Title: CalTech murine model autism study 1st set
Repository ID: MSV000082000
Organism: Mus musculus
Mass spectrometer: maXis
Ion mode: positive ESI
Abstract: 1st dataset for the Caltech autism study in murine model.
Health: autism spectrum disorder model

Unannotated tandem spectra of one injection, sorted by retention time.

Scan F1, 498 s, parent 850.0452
184.0743:0.39
335.0614:0.09
353.2417:0.08
478.3354:0.08
538.8099:0.09
780.5657:0.08
808.0027:1.00
809.0134:0.08
826.9887:0.08
850.0482:0.13

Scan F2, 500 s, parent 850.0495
184.0668:0.18
404.2128:0.12
451.9635:0.14
478.2687:0.11
675.9859:0.12
780.5344:0.13
808.0028:1.00
809.0092:0.25
847.4871:0.13
850.0519:0.39

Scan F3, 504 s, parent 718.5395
184.0734:1.00
339.2857:0.11
380.2486:0.07
398.3624:0.06
577.5176:0.73
578.5162:0.36
579.3849:0.06
579.5335:0.08
716.5587:0.09
718.5330:0.70

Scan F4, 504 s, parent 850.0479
184.0738:0.16
282.2753:0.10
451.9559:0.11
543.9673:0.11
546.8679:0.11
780.5639:0.13
808.0054:1.00
808.9783:0.18
809.0215:0.15
850.0410:0.44

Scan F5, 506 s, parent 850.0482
184.0731:0.26
282.2858:0.20
385.2739:0.16
478.3282:0.21
563.9762:0.17
675.9884:0.19
759.4684:0.19
807.9943:1.00
809.0055:0.29
850.0441:0.62

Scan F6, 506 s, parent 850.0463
184.0778:0.17
423.3506:0.09
504.3360:0.10
563.9618:0.11
721.4714:0.11
782.5777:0.16
808.0017:1.00
808.9991:0.19
847.8226:0.14
850.0436:0.39

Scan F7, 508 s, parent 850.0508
86.0951:0.13
184.0727:0.61
385.2614:0.18
447.3086:0.24
666.6346:0.18
675.9873:0.16
807.9999:1.00
809.0142:0.16
848.5497:0.16
850.0447:0.28

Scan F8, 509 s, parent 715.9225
126.0547:0.35
184.0740:0.77
186.0762:0.45
204.0857:1.00
264.2697:0.43
265.2731:0.26
282.2815:0.18
407.1685:0.31
577.5208:0.68
578.5303:0.30

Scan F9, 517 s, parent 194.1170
135.0432:1.00
194.1203:0.73

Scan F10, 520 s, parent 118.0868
97.9412:0.04
118.0868:1.00

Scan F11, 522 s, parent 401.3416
133.1022:0.12
165.1308:0.12
320.1611:0.16
331.2162:0.13
337.1685:0.12
337.2027:0.20
338.1971:0.12
355.2256:0.13
399.3024:0.14
401.3387:1.00

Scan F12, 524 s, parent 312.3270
100.0780:0.74
109.1008:1.00
154.0486:0.87
170.1245:0.90
186.0750:0.82
198.0987:0.72
211.1216:0.87
214.0711:0.87
273.1252:0.82
274.0887:0.72

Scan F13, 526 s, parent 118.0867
76.9333:0.06
118.0857:1.00

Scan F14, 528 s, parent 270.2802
171.1125:0.05
184.8846:0.06
251.2190:0.10
270.2776:1.00

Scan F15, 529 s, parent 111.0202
79.0028:0.14
87.0037:0.27
88.0062:0.43
97.0109:1.00
98.0075:0.25
99.0093:0.13
107.0131:0.17
109.0185:0.28
109.1203:0.19

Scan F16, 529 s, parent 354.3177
99.0635:0.13
118.0820:0.10
256.0817:0.10
312.3217:0.11
313.2905:0.12
316.0825:0.10
331.3059:1.00
332.3168:0.31
338.7627:0.11
354.3225:0.53

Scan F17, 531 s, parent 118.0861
76.9322:0.07
118.0858:1.00

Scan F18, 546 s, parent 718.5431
184.0737:0.96
313.2676:0.09
340.2917:0.07
577.3776:0.07
577.5176:1.00
578.5247:0.37
579.5147:0.09
675.2636:0.20
716.5634:0.09
718.5427:0.50

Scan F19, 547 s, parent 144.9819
117.9667:0.16
121.9659:1.00
144.9801:0.79

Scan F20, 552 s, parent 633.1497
223.0642:0.05
224.0668:0.04
225.0440:0.06
299.0637:0.05
301.0671:0.05
351.2460:0.05
357.0702:0.05
372.1064:0.05
373.0939:0.08
633.1519:1.00

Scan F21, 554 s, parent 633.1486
223.0632:0.04
224.0653:0.04
285.0121:0.04
301.0603:0.04
357.0773:0.06
372.0930:0.04
373.1035:0.09
431.0883:0.03
631.4512:0.03
633.1523:1.00

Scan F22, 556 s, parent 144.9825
117.9622:0.11
121.0297:0.06
121.9655:0.56
123.9679:0.04
131.9609:0.03
144.9816:1.00

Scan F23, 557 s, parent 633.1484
225.0416:0.10
258.9640:0.10
268.9695:0.07
299.0476:0.11
373.0935:0.13
432.2166:0.09
504.3342:0.08
630.5399:0.08
631.4459:0.21
633.1472:1.00

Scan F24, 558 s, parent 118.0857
117.9587:0.11
118.0357:0.11
118.0861:1.00

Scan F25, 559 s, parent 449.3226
155.0143:0.12
174.9915:0.12
188.9825:0.12
197.0972:0.16
227.9485:0.12
229.0074:0.12
231.1507:0.12
347.0915:0.12
447.2923:0.23
449.3279:1.00

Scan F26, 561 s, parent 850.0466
184.0767:0.40
185.0760:0.14
258.9623:0.10
305.9825:0.14
563.9647:0.13
664.5097:0.12
675.9722:0.17
807.9999:1.00
847.5497:0.12
850.0450:0.20

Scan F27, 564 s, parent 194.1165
125.0356:0.10
135.0451:0.55
149.1019:0.10
168.0920:0.14
194.1203:1.00

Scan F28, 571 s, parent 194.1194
107.0471:0.08
109.0821:0.12
135.0423:0.56
136.0435:0.06
137.9622:0.06
143.9683:0.09
194.1173:1.00

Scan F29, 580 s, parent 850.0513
184.0723:0.47
204.0858:0.12
282.2853:0.23
292.1132:0.13
305.9787:0.27
666.6422:0.13
675.9762:0.21
684.6461:0.21
807.9968:1.00
808.9949:0.17

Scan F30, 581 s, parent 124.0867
122.6966:0.01
123.0912:0.13
123.9644:0.01
124.0868:1.00

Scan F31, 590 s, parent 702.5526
184.0733:1.00
185.0756:0.08
339.2870:0.11
364.2610:0.10
561.5226:0.07
562.5312:0.06
563.5376:0.05
684.5368:0.05
700.5232:0.05
702.5507:0.28

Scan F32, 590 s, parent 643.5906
121.0111:0.27
137.0077:0.29
171.0126:0.66
262.2580:0.13
264.2535:0.16
391.3099:0.25
392.3044:0.24
409.2455:0.19
628.5925:0.20
643.5859:1.00

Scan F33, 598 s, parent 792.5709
184.0728:1.00
185.0767:0.12
651.5356:0.15
652.5416:0.10
653.5485:0.15
654.5491:0.07
788.6085:0.08
789.6191:0.07
790.5332:0.06
792.5662:0.16

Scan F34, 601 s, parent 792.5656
184.0728:1.00
185.0740:0.07
651.5409:0.11
652.5274:0.05
653.5478:0.18
654.5473:0.05
788.6006:0.14
789.6108:0.06
790.5799:0.05
792.5767:0.13

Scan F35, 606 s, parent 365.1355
101.0706:0.18
124.9995:0.10
184.0745:0.60
226.9559:0.13
232.0696:0.10
264.2624:0.52
357.2977:0.14
357.7999:0.11
358.3063:0.11
365.1405:1.00

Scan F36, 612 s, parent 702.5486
109.0986:0.08
184.0736:1.00
308.3047:0.08
313.2747:0.10
339.2898:0.66
364.2606:0.22
462.2993:0.08
561.5396:0.09
563.5308:0.11
702.5486:0.55

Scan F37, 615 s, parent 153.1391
125.0787:0.11
153.1376:1.00

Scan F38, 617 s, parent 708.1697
86.0991:0.05
125.0028:0.07
184.0725:0.70
201.1023:0.05
223.0639:0.05
361.0302:0.05
705.5715:0.07
706.5339:0.11
706.5713:0.11
708.1668:1.00

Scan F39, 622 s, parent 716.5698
184.0730:1.00
252.2695:0.10
264.2688:0.45
265.2727:0.09
518.4907:0.09
536.4982:0.11
577.5158:0.06
698.5557:0.18
699.5564:0.10
716.5602:0.07

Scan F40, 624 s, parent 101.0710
98.0060:0.06
101.0711:1.00

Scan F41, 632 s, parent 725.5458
146.9812:0.19
184.0734:1.00
339.2858:0.48
340.2957:0.15
542.4946:0.62
543.4951:0.26
666.4813:0.60
667.4910:0.23
681.4869:0.20
722.5911:0.21

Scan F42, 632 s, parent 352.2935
95.0856:0.05
124.9997:0.07
184.0731:1.00
256.2629:0.04
264.2697:0.69
265.2665:0.08
283.1351:0.04
316.1148:0.03
343.2834:0.23
343.7923:0.22

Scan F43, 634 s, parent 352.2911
95.0867:0.05
115.0578:0.04
124.9996:0.11
184.0734:1.00
264.2711:0.68
265.2699:0.18
338.7600:0.04
343.0094:0.06
343.2875:0.10
344.3036:0.11

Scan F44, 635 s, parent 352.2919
86.0988:0.04
125.0008:0.08
184.0732:1.00
185.0810:0.04
256.2609:0.07
262.2499:0.04
264.2707:0.59
265.2722:0.08
343.2863:0.17
343.7852:0.05

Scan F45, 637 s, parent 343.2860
125.0022:0.09
164.0663:0.10
184.0745:1.00
229.1532:0.09
256.2628:0.29
264.2666:0.46
265.2643:0.11
321.1879:0.10
341.2661:0.37
341.3669:0.15

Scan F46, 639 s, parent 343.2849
86.0781:0.07
184.0725:1.00
256.2644:0.09
264.2685:0.76
265.2715:0.15
266.2737:0.07
319.2283:0.10
322.2559:0.08
341.2648:0.08
343.2880:0.38

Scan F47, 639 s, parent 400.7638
86.0946:0.17
157.0140:0.14
184.0751:1.00
371.2459:0.20
380.2501:0.18
388.2552:0.22
389.2545:0.43
389.7617:0.30
390.2541:0.45
390.7709:0.18

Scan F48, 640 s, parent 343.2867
97.1033:0.04
130.1063:0.04
163.0726:0.09
184.0735:1.00
264.2679:0.44
265.2721:0.06
294.7204:0.06
341.2565:0.11
341.3606:0.06
343.2911:0.22

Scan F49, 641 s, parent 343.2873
86.0976:0.16
95.0195:0.14
124.9951:0.10
184.0744:1.00
185.0677:0.15
240.2351:0.11
264.2675:0.25
265.2668:0.24
308.2420:0.11
341.2698:0.17

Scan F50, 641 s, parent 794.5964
146.9797:0.05
184.0736:1.00
651.5259:0.08
653.5389:0.06
654.5473:0.04
655.5689:0.05
666.4801:0.06
725.5540:0.08
792.5648:0.09
794.5976:0.14

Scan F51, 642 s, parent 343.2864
86.1020:0.10
97.0728:0.07
140.0708:0.09
184.0734:1.00
185.0726:0.11
239.2387:0.09
264.2667:0.47
265.2780:0.10
341.2318:0.07
341.2690:0.10

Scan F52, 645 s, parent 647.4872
202.9750:0.04
264.2660:0.03
335.2242:0.04
628.6091:0.04
644.4656:0.04
644.5142:0.06
644.5923:0.11
645.4624:0.05
645.5868:0.04
647.4836:1.00

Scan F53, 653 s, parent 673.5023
269.1960:0.03
335.2231:0.03
338.2827:0.03
364.2565:0.04
391.2448:0.08
535.5017:0.04
547.3936:0.03
670.4437:0.03
671.4943:0.05
673.5038:1.00

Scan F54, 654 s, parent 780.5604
125.0011:0.02
146.9799:0.02
184.0730:1.00
185.0740:0.03
385.2718:0.02
387.2925:0.03
637.5602:0.03
777.5634:0.05
778.5751:0.06
780.5538:0.25

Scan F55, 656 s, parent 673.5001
184.0734:0.03
285.2436:0.03
313.2726:0.03
364.2596:0.03
669.9684:0.03
670.4779:0.03
671.4218:0.03
671.4836:0.07
671.5299:0.05
673.5027:1.00

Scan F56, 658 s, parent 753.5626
184.0732:1.00
185.0760:0.08
361.2737:0.16
362.2829:0.07
389.3070:0.07
392.2930:0.08
613.5488:0.10
750.5326:0.12
751.5379:0.07
753.5607:0.13

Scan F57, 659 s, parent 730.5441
184.0731:1.00
185.0757:0.06
339.2889:0.30
340.2914:0.08
390.2774:0.07
462.2975:0.03
587.5444:0.04
589.5506:0.05
728.5563:0.12
730.5422:0.22

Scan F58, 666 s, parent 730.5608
184.0734:1.00
185.0725:0.04
337.2756:0.03
339.2875:0.22
340.2905:0.06
390.2739:0.05
392.2949:0.04
462.2967:0.04
727.5494:0.04
728.5596:0.14

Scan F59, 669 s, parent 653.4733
187.1501:0.02
202.8436:0.02
263.2371:0.03
317.2097:0.10
318.2126:0.02
373.2305:0.04
651.4019:0.03
651.5055:0.03
651.6993:0.02
653.4757:1.00

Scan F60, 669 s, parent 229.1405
122.0963:0.06
137.9626:0.04
148.0831:0.08
184.8893:0.04
189.1166:0.04
211.1234:0.04
229.1418:1.00
